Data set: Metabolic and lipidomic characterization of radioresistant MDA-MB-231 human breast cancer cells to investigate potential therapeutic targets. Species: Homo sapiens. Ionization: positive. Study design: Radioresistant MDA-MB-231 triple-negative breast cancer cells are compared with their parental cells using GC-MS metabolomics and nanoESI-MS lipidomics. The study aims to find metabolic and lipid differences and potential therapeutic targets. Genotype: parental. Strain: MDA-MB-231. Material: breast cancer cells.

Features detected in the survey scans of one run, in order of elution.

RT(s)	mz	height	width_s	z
63	814.7	2.4e4	1	-
63	532.1	2.2e4	1	-
63	814.9	2.1e4	2	-
63	836.7	2.0e4	1	1
63	676.3	1.9e4	1	-
63	1037.4	1.9e4	1	1
63	625.1	1.9e4	1	-
63	834.5	1.9e4	1	-
63	832.4	1.8e4	1	-
63	1060.6	1.8e4	1	-
63	631.4	1.7e4	1	-
63	607.7	1.7e4	2	-
63	811.5	1.7e4	1	1
63	607.4	1.7e4	1	-
63	1034.5	1.7e4	3	-
63	687.6	1.7e4	2	-
63	814.3	1.6e4	2	-
63	831.5	1.6e4	1	-
63	754.5	1.6e4	1	-
63	705.1	1.6e4	2	-
63	1041.0	1.6e4	2	1
63	777.1	1.6e4	2	-
63	832.7	2.9e4	1	1
63	816.9	2.7e4	2	-
63	822.3	2.4e4	1	-
63	718.5	2.3e4	1	1
63	796.4	2.1e4	1	-
63	1044.0	2.1e4	1	-
63	895.3	2.0e4	1	-
63	808.4	1.9e4	2	-
63	826.9	1.9e4	1	1
63	833.5	1.9e4	2	-
63	799.2	1.9e4	1	-
63	579.3	1.9e4	1	1
63	896.7	1.8e4	1	-
63	797.2	1.8e4	1	-
63	834.8	1.8e4	1	-
63	796.8	1.7e4	3	-
63	812.8	1.7e4	1	-
63	1040.2	1.7e4	1	1
63	796.1	1.7e4	2	-
63	703.5	1.7e4	1	-
63	579.6	1.7e4	2	-
63	794.4	1.7e4	2	-
63	1043.2	1.7e4	2	-
63	645.4	1.7e4	1	-
63	575.7	1.6e4	4	-
63	522.4	1.6e4	1	-
63	776.3	1.6e4	1	-
63	792.4	1.6e4	2	-
63	795.6	1.6e4	1	-
63	784.9	3.4e4	1	1
63	758.8	3.2e4	1	-
63	808.7	3.0e4	1	1
63	508.6	2.9e4	2	-
63	785.6	2.9e4	2	-
63	759.9	2.8e4	1	-
63	799.8	2.7e4	2	-
63	836.5	2.5e4	1	-
63	594.3	2.5e4	1	-
63	720.6	2.4e4	1	1
63	840.7	2.2e4	1	1
63	706.5	2.2e4	2	-
63	611.5	2.2e4	1	-
63	577.7	2.2e4	1	-
63	774.6	2.0e4	1	1
63	504.5	2.0e4	2	-
63	623.6	2.0e4	1	-
63	576.5	1.9e4	1	-
63	831.9	1.8e4	1	-
63	747.2	1.7e4	2	-
63	810.2	1.7e4	1	-
63	616.6	1.7e4	3	-
63	835.4	1.7e4	1	-
63	796.7	1.6e4	1	-
63	794.8	1.6e4	1	-
63	641.1	1.6e4	1	-
63	813.7	1.8e4	1	-
64	763.0	2.5e4	2	-
64	615.1	3.5e4	1	1
64	609.2	3.2e4	1	-
64	822.9	3.1e4	2	1
64	832.8	3.1e4	1	1
64	609.6	3.0e4	1	-
64	608.1	2.8e4	1	-
64	627.3	2.6e4	1	1
64	614.2	2.5e4	1	-
64	617.1	2.4e4	1	-
64	825.0	2.4e4	1	-
64	782.1	2.4e4	2	1
64	677.4	2.4e4	1	-
64	747.7	2.4e4	2	-
64	578.0	2.3e4	1	-
64	633.0	2.3e4	1	-
64	613.3	2.2e4	1	-
64	799.5	2.2e4	2	-
64	810.3	2.2e4	2	-
64	825.9	2.2e4	2	-
64	639.3	2.1e4	1	-
64	600.9	2.1e4	1	-
